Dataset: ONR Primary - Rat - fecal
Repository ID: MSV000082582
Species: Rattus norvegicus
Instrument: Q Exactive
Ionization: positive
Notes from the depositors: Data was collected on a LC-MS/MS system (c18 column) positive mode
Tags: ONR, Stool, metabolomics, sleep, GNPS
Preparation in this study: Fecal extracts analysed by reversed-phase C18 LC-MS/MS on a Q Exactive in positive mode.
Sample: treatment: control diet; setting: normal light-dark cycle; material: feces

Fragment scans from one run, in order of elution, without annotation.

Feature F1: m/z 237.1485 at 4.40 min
56.076 (2), 56.966 (2), 67.055 (2), 69.070 (3), 81.070 (4), 85.029 (2), 91.054 (2), 93.070 (4), 95.086 (5), 101.023 (9), 107.086 (4), 113.060 (2), 121.065 (4), 135.080 (17), 137.132 (3), 149.134 (4), 159.117 (27), 167.071 (4), 173.133 (9), 177.127 (21), 181.086 (49), 181.101 (17), 191.144 (33), 195.117 (4), 201.128 (2), 210.027 (2), 219.138 (24), 220.140 (3), 221.133 (9), 222.137 (3), 237.146 (100)

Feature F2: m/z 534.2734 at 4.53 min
83.071 (6), 84.027 (7), 344.227 (8), 362.233 (26), 411.224 (9), 429.233 (25), 447.241 (68), 465.254 (39), 493.244 (10), 511.259 (100)

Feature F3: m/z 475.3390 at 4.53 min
62.990 (3), 93.070 (5), 95.086 (5), 107.086 (4), 109.102 (5), 123.080 (4), 144.190 (3), 173.133 (4), 188.177 (3), 390.448 (4), 472.990 (3), 475.340 (100)

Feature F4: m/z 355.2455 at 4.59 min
81.070 (4), 93.070 (2), 95.085 (3), 105.070 (3), 107.085 (2), 121.101 (2), 131.085 (2), 133.101 (3), 135.117 (3), 145.101 (3), 147.117 (4), 159.117 (6), 161.133 (4), 195.117 (2), 199.148 (2), 213.164 (2), 251.180 (4), 269.190 (11), 315.195 (4), 337.178 (100), 338.181 (14), 355.247 (62)

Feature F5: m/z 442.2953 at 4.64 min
58.066 (4), 59.050 (7), 60.016 (2), 70.066 (3), 72.081 (100), 81.070 (3), 91.054 (77), 95.086 (6), 97.101 (14), 105.070 (2), 109.101 (2), 116.107 (3), 119.085 (2), 121.101 (2), 143.107 (7), 145.102 (3), 149.096 (3), 294.242 (11), 300.196 (3), 350.233 (35), 351.235 (4), 381.979 (2)

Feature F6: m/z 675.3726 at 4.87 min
148.073 (13), 190.084 (34), 202.084 (38), 230.264 (6), 258.110 (82), 315.168 (43), 327.167 (8), 334.369 (7), 340.787 (7), 383.195 (100), 536.224 (9)

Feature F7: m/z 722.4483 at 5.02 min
168.102 (12), 180.102 (100), 181.104 (2), 245.165 (2), 305.186 (21), 430.271 (22), 431.276 (3)

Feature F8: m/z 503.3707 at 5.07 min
57.969 (4), 81.070 (9), 107.086 (6), 121.101 (5), 146.006 (4), 250.870 (4), 285.953 (6), 349.323 (6), 357.694 (6), 410.457 (5), 429.221 (6), 441.336 (8), 452.998 (5), 469.118 (5), 503.369 (100)

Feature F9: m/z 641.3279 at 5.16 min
202.084 (2), 212.066 (35), 224.066 (100), 225.069 (4), 315.168 (17), 337.150 (64), 338.153 (4), 349.150 (11), 641.330 (2)

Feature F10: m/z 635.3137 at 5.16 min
164.047 (6), 180.101 (6), 206.049 (4), 224.060 (20), 242.069 (7), 254.070 (5), 331.136 (19), 343.141 (14), 349.144 (100), 350.147 (8), 361.144 (4), 367.155 (29), 368.159 (3), 385.145 (8), 456.218 (9), 510.229 (13)

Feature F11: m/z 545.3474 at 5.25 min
52.737 (5), 53.117 (5), 76.122 (5), 105.765 (7), 112.244 (7), 149.604 (7), 202.329 (6), 501.352 (11), 527.336 (11), 545.350 (100)

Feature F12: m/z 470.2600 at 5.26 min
109.101 (3), 171.138 (3), 180.102 (10), 429.231 (27), 447.242 (100), 448.245 (10)
